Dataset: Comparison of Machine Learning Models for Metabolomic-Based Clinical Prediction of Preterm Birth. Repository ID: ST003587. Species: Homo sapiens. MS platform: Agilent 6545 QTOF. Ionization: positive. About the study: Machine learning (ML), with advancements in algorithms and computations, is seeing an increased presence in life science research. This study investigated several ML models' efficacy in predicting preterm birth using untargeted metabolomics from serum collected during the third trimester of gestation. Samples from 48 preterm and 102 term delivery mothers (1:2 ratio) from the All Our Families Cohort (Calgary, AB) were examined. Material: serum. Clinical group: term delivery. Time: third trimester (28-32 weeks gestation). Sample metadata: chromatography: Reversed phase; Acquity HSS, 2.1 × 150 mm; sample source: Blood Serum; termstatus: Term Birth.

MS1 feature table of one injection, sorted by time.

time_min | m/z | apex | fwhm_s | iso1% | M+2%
4.23 | 714.401 | 1.3e3 | 18 | - | -
4.23 | 659.360 | 1.1e3 | 9 | 46 | -
4.23 | 278.098 | 8.4e2 | 6 | - | -
4.24 | 513.302 | 1.8e3 | 3 | 36 | -
4.24 | 610.319 | 1.4e3 | 7 | 39 | -
4.24 | 415.511 | 1.2e3 | 4 | 70 | -
4.24 | 614.780 | 1.2e3 | 4 | 67 | -
4.24 | 311.885 | 7.7e2 | 4 | - | -
4.24 | 908.507 | 7.4e2 | 16 | - | -
4.24 | 116.107 | 1.6e3 | 3 | - | -
4.24 | 252.121 | 1.1e3 | 3 | - | -
4.24 | 797.439 | 1.0e3 | 19 | - | -
4.24 | 504.777 | 8.4e2 | 8 | - | -
4.24 | 284.139 | 7.8e2 | 4 | - | -
4.25 | 116.049 | 4.5e3 | 6 | - | -
4.25 | 705.392 | 4.0e3 | 13 | 41 | -
4.25 | 353.490 | 1.2e3 | 3 | 55 | -
4.25 | 364.723 | 1.2e3 | 13 | - | -
4.25 | 380.252 | 1.1e3 | 3 | - | -
4.25 | 630.383 | 8.5e2 | 12 | - | -
4.25 | 668.362 | 2.3e3 | 16 | 32 | -
4.25 | 723.402 | 2.0e3 | 14 | - | -
4.25 | 727.436 | 1.9e3 | 11 | 42 | -
4.25 | 769.434 | 1.4e3 | 13 | - | -
4.25 | 538.300 | 1.0e3 | 12 | - | -
4.25 | 571.310 | 9.3e2 | 28 | - | -
4.25 | 521.749 | 8.4e2 | 3 | 74 | -
4.25 | 253.141 | 7.3e2 | 3 | - | -
4.25 | 951.521 | 7.0e2 | 22 | - | -
4.26 | 765.419 | 3.7e3 | 24 | 38 | -
4.26 | 635.351 | 3.2e3 | 7 | 35 | -
4.26 | 207.062 | 1.4e3 | 5 | - | -
4.26 | 200.092 | 7.7e2 | 3 | - | -
4.26 | 361.152 | 7.2e2 | 5 | - | -
4.27 | 229.104 | 4.1e3 | 8 | 12 | -
4.27 | 675.816 | 3.0e3 | 3 | 59 | -
4.27 | 632.300 | 2.5e3 | 3 | 60 | -
4.27 | 555.313 | 1.3e3 | 22 | - | -
4.27 | 752.432 | 1.2e3 | 15 | - | -
4.27 | 582.324 | 8.6e2 | 19 | - | -
4.27 | 175.073 | 1.9e3 | 4 | - | -
4.27 | 889.513 | 1.4e3 | 12 | - | -
4.27 | 233.126 | 1.0e3 | 4 | - | -
4.27 | 724.405 | 8.4e2 | 17 | - | -
4.27 | 383.197 | 8.3e2 | 12 | - | -
4.28 | 209.078 | 3.1e3 | 10 | - | -
4.28 | 950.518 | 1.5e3 | 16 | - | -
4.28 | 179.154 | 1.5e3 | 3 | - | -
4.28 | 162.127 | 1.2e3 | 5 | - | -
4.28 | 153.068 | 8.5e2 | 8 | - | -
4.28 | 269.098 | 8.0e2 | 6 | - | -
4.28 | 257.063 | 7.6e2 | 5 | - | -
4.29 | 208.094 | 3.8e3 | 3 | - | -
4.29 | 245.135 | 3.6e3 | 4 | 11 | -
4.29 | 372.219 | 1.6e3 | 8 | 43 | -
4.29 | 169.086 | 1.2e3 | 7 | - | -
4.29 | 299.137 | 8.0e2 | 4 | - | -
4.29 | 152.070 | 1.9e3 | 4 | - | -
4.29 | 287.138 | 1.2e3 | 3 | - | -
4.29 | 391.192 | 8.8e2 | 14 | 42 | -
4.29 | 743.429 | 7.8e2 | 9 | - | -
4.29 | 186.112 | 7.7e2 | 3 | - | -
4.30 | 227.089 | 4.1e3 | 4 | 12 | -
4.30 | 177.052 | 1.7e3 | 5 | - | -
4.30 | 267.178 | 7.6e2 | 5 | - | -
4.30 | 187.096 | 6.7e2 | 3 | - | -
4.30 | 273.130 | 9.3e2 | 4 | - | -
4.31 | 175.034 | 3.8e3 | 7 | - | -
4.31 | 552.314 | 3.7e3 | 5 | - | -
4.31 | 574.357 | 1.7e3 | 5 | 32 | -
4.31 | 319.165 | 1.3e3 | 6 | - | -
4.31 | 153.090 | 7.7e2 | 7 | - | -
4.31 | 194.115 | 1.3e3 | 4 | - | -
4.31 | 254.174 | 1.2e3 | 3 | - | -
4.31 | 877.486 | 1.2e3 | 17 | - | -
4.31 | 287.683 | 7.9e2 | 3 | - | -
4.32 | 432.278 | 2.0e3 | 3 | - | -
4.32 | 267.120 | 1.8e3 | 6 | - | -
4.32 | 271.114 | 1.0e3 | 5 | - | -
4.32 | 853.465 | 7.8e2 | 19 | - | -
4.33 | 923.526 | 2.4e3 | 14 | 25 | -
4.33 | 782.448 | 2.0e3 | 19 | - | -
4.33 | 156.102 | 1.3e3 | 5 | - | -
4.33 | 349.216 | 7.1e2 | 23 | - | -
4.33 | 456.249 | 1.9e3 | 5 | 34 | -
4.33 | 880.503 | 1.5e3 | 13 | 41 | -
4.33 | 441.738 | 9.1e2 | 13 | - | -
4.33 | 313.151 | 7.9e2 | 4 | - | -
4.34 | 386.203 | 1.9e3 | 4 | 28 | -
4.34 | 825.469 | 1.1e3 | 18 | - | -
4.34 | 139.075 | 1.0e3 | 9 | - | -
4.34 | 196.050 | 9.9e2 | 3 | - | -
4.34 | 176.065 | 9.3e2 | 3 | - | -
4.34 | 439.239 | 8.3e2 | 10 | - | -
4.34 | 450.742 | 8.2e2 | 13 | - | -
4.34 | 174.068 | 2.8e3 | 3 | - | -
4.34 | 275.137 | 2.2e3 | 4 | - | -
4.34 | 744.320 | 7.1e2 | 4 | 72 | -
4.35 | 733.329 | 3.3e3 | 3 | 77 | -
4.35 | 156.081 | 3.3e3 | 4 | - | -
4.35 | 214.105 | 2.1e3 | 3 | - | -
4.35 | 430.746 | 1.4e3 | 11 | - | -
4.35 | 447.734 | 7.7e2 | 13 | - | -
4.35 | 179.067 | 7.3e2 | 7 | - | -
4.35 | 211.132 | 7.1e2 | 5 | - | -
4.35 | 620.340 | 1.6e3 | 16 | - | -
4.35 | 501.871 | 7.9e2 | 3 | 87 | -
4.35 | 489.222 | 6.9e2 | 4 | 65 | -
4.36 | 583.310 | 1.2e3 | 9 | - | -
4.36 | 196.094 | 3.0e3 | 4 | - | -
4.36 | 400.219 | 2.9e3 | 13 | - | -
4.36 | 779.434 | 1.7e3 | 24 | - | -
4.36 | 136.075 | 1.1e3 | 5 | - | -
4.36 | 513.267 | 9.8e2 | 13 | - | -
4.36 | 247.141 | 9.6e2 | 4 | - | -
4.36 | 838.503 | 8.0e2 | 13 | 53 | -
4.36 | 185.079 | 6.9e2 | 3 | - | -
4.37 | 876.488 | 2.8e3 | 20 | - | -
4.38 | 624.336 | 8.7e2 | 12 | - | -
4.38 | 419.756 | 3.1e3 | 12 | 53 | -
4.38 | 248.125 | 1.4e3 | 3 | - | -
4.38 | 243.119 | 1.2e3 | 4 | - | -
4.38 | 166.123 | 9.4e2 | 3 | - | -
4.39 | 428.255 | 9.1e2 | 11 | - | -
4.39 | 333.150 | 8.7e2 | 4 | - | -
4.39 | 446.726 | 7.5e2 | 10 | - | -
4.39 | 449.736 | 7.3e2 | 10 | - | -
4.39 | 451.213 | 2.4e3 | 3 | 16 | -
4.39 | 816.460 | 2.3e3 | 14 | 45 | -
4.39 | 431.248 | 7.9e2 | 13 | - | -
4.39 | 770.430 | 7.6e2 | 20 | - | -
4.39 | 525.269 | 7.1e2 | 11 | - | -
4.40 | 173.107 | 1.1e3 | 5 | - | -
4.40 | 239.088 | 3.1e3 | 10 | 16 | -
4.40 | 161.057 | 1.9e3 | 3 | - | -
4.40 | 975.581 | 1.4e3 | 6 | 48 | -
4.40 | 721.388 | 1.3e3 | 5 | 40 | -
4.40 | 235.070 | 1.1e3 | 3 | - | -
4.40 | 684.390 | 7.9e2 | 28 | - | -
4.41 | 255.120 | 2.0e3 | 6 | - | -
4.41 | 377.177 | 2.0e3 | 3 | - | -
4.41 | 438.739 | 1.0e3 | 10 | - | -
4.42 | 991.571 | 1.1e3 | 13 | - | -
4.42 | 441.246 | 8.1e2 | 4 | - | -
4.42 | 172.133 | 7.5e2 | 4 | - | -
4.43 | 303.166 | 1.9e3 | 14 | 19 | -
4.43 | 506.276 | 1.5e3 | 14 | - | -
4.43 | 649.369 | 8.6e2 | 14 | - | -
4.43 | 476.289 | 8.5e2 | 8 | - | -
4.43 | 183.101 | 7.5e2 | 5 | - | -
4.43 | 223.093 | 3.2e3 | 8 | - | -
4.43 | 663.382 | 2.1e3 | 10 | - | -
4.43 | 225.073 | 2.0e3 | 7 | - | -
4.43 | 427.754 | 1.4e3 | 11 | - | -
4.43 | 380.252 | 1.3e3 | 4 | - | -
4.43 | 267.170 | 1.3e3 | 3 | - | -
4.43 | 497.773 | 1.2e3 | 12 | - | -
4.44 | 252.066 | 9.7e2 | 3 | - | -
4.44 | 780.434 | 7.0e2 | 40 | - | -
4.44 | 263.114 | 2.2e3 | 3 | 38 | -
4.44 | 475.791 | 1.6e3 | 11 | - | -
4.44 | 171.099 | 1.0e3 | 4 | - | -
4.44 | 771.363 | 7.7e2 | 3 | 44 | -
4.45 | 746.419 | 2.3e3 | 10 | 43 | 22
4.45 | 486.280 | 2.0e3 | 12 | 58 | -
4.45 | 394.167 | 1.6e3 | 3 | 37 | -
4.45 | 253.104 | 1.6e3 | 9 | - | -
4.45 | 506.778 | 9.6e2 | 13 | - | -
4.45 | 682.378 | 9.1e2 | 25 | 44 | -
4.45 | 685.422 | 8.6e2 | 8 | 49 | -
4.45 | 615.847 | 6.9e2 | 27 | - | -
4.45 | 892.513 | 4.4e3 | 14 | 40 | -
4.45 | 875.505 | 3.7e3 | 15 | - | -
4.45 | 936.537 | 9.6e2 | 16 | 51 | -
4.45 | 460.284 | 9.2e2 | 20 | - | -
4.45 | 835.473 | 6.9e2 | 20 | - | -
4.46 | 503.269 | 8.4e2 | 12 | - | -
4.46 | 193.083 | 3.8e3 | 4 | - | -
4.46 | 253.153 | 1.1e3 | 3 | - | -
4.46 | 491.320 | 9.8e2 | 12 | - | -
4.46 | 343.217 | 8.5e2 | 7 | 59 | -
4.46 | 832.460 | 8.4e2 | 3 | 61 | -
4.47 | 475.290 | 3.1e3 | 14 | - | -
4.47 | 257.099 | 2.7e3 | 4 | 15 | -
4.47 | 285.130 | 2.0e3 | 3 | - | -
4.47 | 476.300 | 1.8e3 | 3 | - | -
4.47 | 258.130 | 1.8e3 | 9 | - | -
4.47 | 666.380 | 1.3e3 | 24 | - | -
4.47 | 567.317 | 1.2e3 | 6 | - | -
4.47 | 219.062 | 9.1e2 | 7 | - | -
4.47 | 313.152 | 7.8e2 | 4 | - | -
4.47 | 217.105 | 7.4e2 | 6 | - | -
4.47 | 177.050 | 6.8e2 | 3 | - | -
4.48 | 433.278 | 1.1e3 | 5 | 36 | -
4.48 | 987.558 | 1.7e3 | 22 | 52 | -
4.48 | 254.173 | 1.1e3 | 3 | - | -
4.48 | 502.261 | 7.8e2 | 13 | - | -
4.49 | 240.179 | 1.6e3 | 3 | - | -
4.49 | 185.128 | 3.4e3 | 3 | - | -
4.49 | 267.120 | 1.8e3 | 6 | - | -
